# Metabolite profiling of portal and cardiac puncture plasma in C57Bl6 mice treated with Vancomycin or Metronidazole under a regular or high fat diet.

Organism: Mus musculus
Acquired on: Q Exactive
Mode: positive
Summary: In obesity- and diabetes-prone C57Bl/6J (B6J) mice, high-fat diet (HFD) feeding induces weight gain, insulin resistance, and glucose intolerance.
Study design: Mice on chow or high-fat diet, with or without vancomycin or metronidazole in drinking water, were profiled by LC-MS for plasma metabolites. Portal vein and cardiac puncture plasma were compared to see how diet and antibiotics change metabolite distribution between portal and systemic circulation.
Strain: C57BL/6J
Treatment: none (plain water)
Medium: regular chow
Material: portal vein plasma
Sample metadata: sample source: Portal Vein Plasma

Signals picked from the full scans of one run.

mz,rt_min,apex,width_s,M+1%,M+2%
497.269,1.74,1.7e6,3,27,-
360.235,1.74,1.6e6,5,25,-
317.230,1.74,1.1e6,4,19,-
650.639,1.74,1.0e6,4,43,12
315.131,1.74,8.7e5,6,19,-
299.219,1.74,8.6e5,4,22,-
420.293,1.74,8.4e5,3,25,-
431.297,1.74,7.8e5,5,23,-
306.189,1.74,7.5e5,4,-,-
630.613,1.74,5.2e5,3,59,-
331.245,1.74,4.4e5,4,-,-
430.240,1.74,4.3e5,5,33,-
313.235,1.74,3.9e5,6,-,-
636.624,1.74,3.9e5,3,55,-
425.249,1.74,3.7e5,5,-,-
265.178,1.74,3.5e5,10,-,-
646.607,1.74,2.8e5,3,52,-
397.219,1.74,2.7e5,6,-,-
113.059,1.74,2.4e5,6,-,-
634.608,1.74,1.8e5,2,-,-
270.147,1.74,1.8e5,2,-,-
138.054,1.74,1.6e5,2,-,-
256.189,1.75,2.2e6,3,-,-
392.225,1.75,1.7e6,3,18,-
267.170,1.75,1.6e6,3,15,-
622.608,1.75,1.3e6,3,44,10
277.126,1.75,1.1e6,5,-,-
403.266,1.75,6.6e5,5,-,-
385.256,1.75,6.4e5,3,-,-
246.168,1.75,5.6e5,5,-,-
371.204,1.75,5.6e5,3,-,-
411.196,1.75,5.3e5,2,-,-
255.063,1.75,4.3e5,3,-,-
238.179,1.75,4.1e5,4,-,-
129.090,1.75,4.0e5,7,-,-
372.152,1.75,4.0e5,2,-,-
211.108,1.75,3.9e5,2,-,-
604.598,1.75,3.9e5,3,-,-
174.148,1.75,3.1e5,4,-,-
265.102,1.75,2.7e5,4,-,-
397.180,1.75,2.6e5,2,-,-
273.215,1.75,2.6e5,3,-,-
289.162,1.75,2.3e5,4,-,-
101.059,1.75,2.3e5,6,-,-
385.292,1.75,2.2e5,3,-,-
353.229,1.75,1.6e5,2,-,-
217.142,1.75,2.6e5,4,-,-
406.277,1.75,8.8e5,3,-,-
156.137,1.75,8.7e5,3,-,-
218.137,1.75,8.6e5,8,-,-
207.137,1.75,5.2e5,7,-,-
620.592,1.75,3.8e5,3,58,-
423.196,1.75,3.0e5,5,-,-
205.142,1.75,2.9e5,3,-,-
302.230,1.75,2.6e5,6,-,-
287.219,1.75,2.4e5,4,-,-
120.044,1.75,2.2e5,5,-,-
374.251,1.75,2.2e5,4,-,-
170.117,1.75,2.1e5,4,-,-
357.188,1.75,2.0e5,1,-,-
578.386,1.75,2.0e5,3,-,-
432.189,1.76,2.6e6,3,26,-
178.085,1.76,1.6e6,3,11,-
389.287,1.76,9.2e5,3,24,-
237.147,1.76,9.0e5,6,16,-
346.220,1.76,8.9e5,5,19,-
371.240,1.76,8.6e5,3,22,-
375.198,1.76,8.3e5,3,-,-
371.276,1.76,7.8e5,3,27,-
210.111,1.76,3.5e5,3,-,-
462.274,1.76,3.5e5,3,-,-
343.126,1.76,3.5e5,5,-,-
195.137,1.76,3.5e5,6,-,-
292.152,1.76,2.6e5,3,-,-
309.204,1.76,2.4e5,6,-,-
339.214,1.76,1.7e5,4,-,-
378.209,1.76,7.5e5,3,25,-
389.250,1.76,6.3e5,3,-,-
185.116,1.76,5.1e5,7,-,-
279.111,1.76,4.9e5,4,-,-
253.178,1.76,3.4e5,4,-,-
642.258,1.76,2.3e5,4,-,-
102.091,1.76,2.2e5,4,-,-
121.100,1.76,1.7e5,7,-,-
404.224,1.77,2.7e6,3,18,-
329.147,1.77,1.6e6,5,-,-
447.256,1.77,1.6e6,3,23,-
483.253,1.77,1.2e6,3,-,-
332.204,1.77,9.4e5,4,-,-
273.204,1.77,8.0e5,4,17,-
304.173,1.77,6.9e5,6,-,-
315.178,1.77,6.8e5,10,-,-
364.230,1.77,6.7e5,4,24,-
327.214,1.77,5.9e5,6,-,-
392.261,1.77,5.8e5,4,-,-
357.224,1.77,5.7e5,4,-,-
318.188,1.77,5.1e5,4,-,-
361.183,1.77,5.1e5,3,-,-
375.235,1.77,5.0e5,4,-,-
203.127,1.77,4.7e5,4,-,-
631.234,1.77,4.1e5,3,-,-
325.197,1.77,4.1e5,4,-,-
295.188,1.77,3.9e5,4,-,-
139.111,1.77,3.9e5,4,-,-
508.205,1.77,3.4e5,4,40,-
347.204,1.77,3.4e5,4,-,-
306.225,1.77,3.4e5,4,-,-
255.194,1.77,3.1e5,5,-,-
272.184,1.77,3.1e5,4,-,-
407.280,1.77,2.4e5,2,-,-
319.188,1.77,2.3e5,1,-,-
311.219,1.77,2.2e5,7,-,-
257.137,1.77,1.9e5,3,-,-
387.235,1.77,1.9e5,3,-,-
219.136,1.77,1.7e5,5,-,-
625.260,1.77,1.7e5,4,-,-
241.178,1.77,2.4e6,5,15,-
415.229,1.77,2.1e6,4,18,-
469.238,1.77,1.2e6,3,27,-
375.271,1.77,1.2e6,2,21,-
357.261,1.77,1.1e6,3,25,-
417.281,1.77,9.8e5,5,-,-
155.106,1.77,8.9e5,14,-,-
311.181,1.77,4.7e5,4,-,-
210.148,1.77,3.9e5,2,-,-
242.173,1.77,3.6e5,4,-,-
297.203,1.77,3.3e5,6,-,-
409.180,1.77,2.8e5,4,-,-
307.188,1.77,2.2e5,5,-,-
666.635,1.77,2.1e5,2,-,-
123.116,1.77,2.0e5,10,-,-
124.111,1.77,1.9e5,4,-,-
235.168,1.77,1.7e5,4,-,-
316.209,1.77,1.7e5,3,-,-
95.085,1.77,1.7e5,2,-,-
286.199,1.77,1.7e5,5,-,-
279.193,1.77,1.6e5,5,-,-
276.215,1.78,1.2e6,4,16,-
390.208,1.78,9.2e5,3,21,-
350.214,1.78,8.4e5,3,-,-
641.255,1.78,4.8e5,6,-,-
333.188,1.78,3.3e5,4,-,-
115.075,1.78,3.0e5,4,-,-
305.172,1.78,2.9e5,4,-,-
364.194,1.78,2.5e5,3,-,-
269.209,1.78,2.4e5,6,-,-
293.172,1.78,2.2e5,6,-,-
298.199,1.78,1.7e5,2,-,-
125.095,1.78,2.8e6,1,-,-
239.163,1.78,1.7e6,4,16,-
320.241,1.78,1.1e6,3,19,-
260.192,1.78,1.0e6,4,-,-
228.158,1.78,7.5e5,4,-,-
221.116,1.78,5.3e5,5,-,-
378.246,1.78,5.1e5,5,-,-
330.150,1.78,4.9e5,5,-,-
143.106,1.78,4.1e5,3,-,-
510.221,1.78,2.8e5,2,-,-
321.166,1.78,2.5e5,3,-,-
83.084,1.78,2.0e5,2,-,-
313.198,1.79,1.3e6,7,-,-
419.224,1.79,5.6e5,3,-,-
376.193,1.79,5.1e5,3,-,-
538.516,1.79,3.6e5,2,56,-
407.317,1.79,3.5e5,3,-,-
216.130,1.79,3.2e5,4,-,-
476.282,1.79,2.8e5,3,-,-
152.106,1.79,2.6e5,4,-,-
263.162,1.79,2.5e5,5,-,-
262.036,1.79,1.9e5,2,-,-
401.214,1.79,1.7e6,4,22,-
313.139,1.79,5.1e5,2,-,-
347.157,1.79,4.1e5,4,-,-
249.147,1.79,3.9e5,7,-,-
336.199,1.79,3.8e5,2,-,-
341.229,1.79,3.4e5,6,-,-
520.505,1.79,2.3e5,2,-,-
304.246,1.79,2.2e5,2,-,-
169.121,1.79,2.2e5,3,-,-
331.126,1.79,2.2e5,4,-,-
540.531,1.79,2.1e5,1,-,-
358.219,1.79,2.0e5,5,-,-
436.251,1.80,2.0e6,4,27,-
146.059,1.80,7.2e5,3,-,-
254.137,1.80,6.9e5,4,-,-
455.222,1.80,6.8e5,3,33,-
281.172,1.80,6.5e5,6,-,-
441.206,1.80,5.6e5,3,-,-
109.101,1.80,5.5e5,7,-,-
301.162,1.80,5.1e5,4,-,-
359.240,1.80,4.2e5,4,-,-
473.271,1.80,2.7e5,4,-,-
126.099,1.80,2.7e5,3,-,-
491.281,1.80,1.7e5,2,-,-
362.214,1.80,1.7e5,3,-,-
223.131,1.80,1.9e6,5,-,-
406.313,1.80,1.3e6,4,-,-
387.199,1.80,1.1e6,4,-,-
232.153,1.80,5.9e5,5,-,-
97.101,1.80,5.2e5,3,-,-
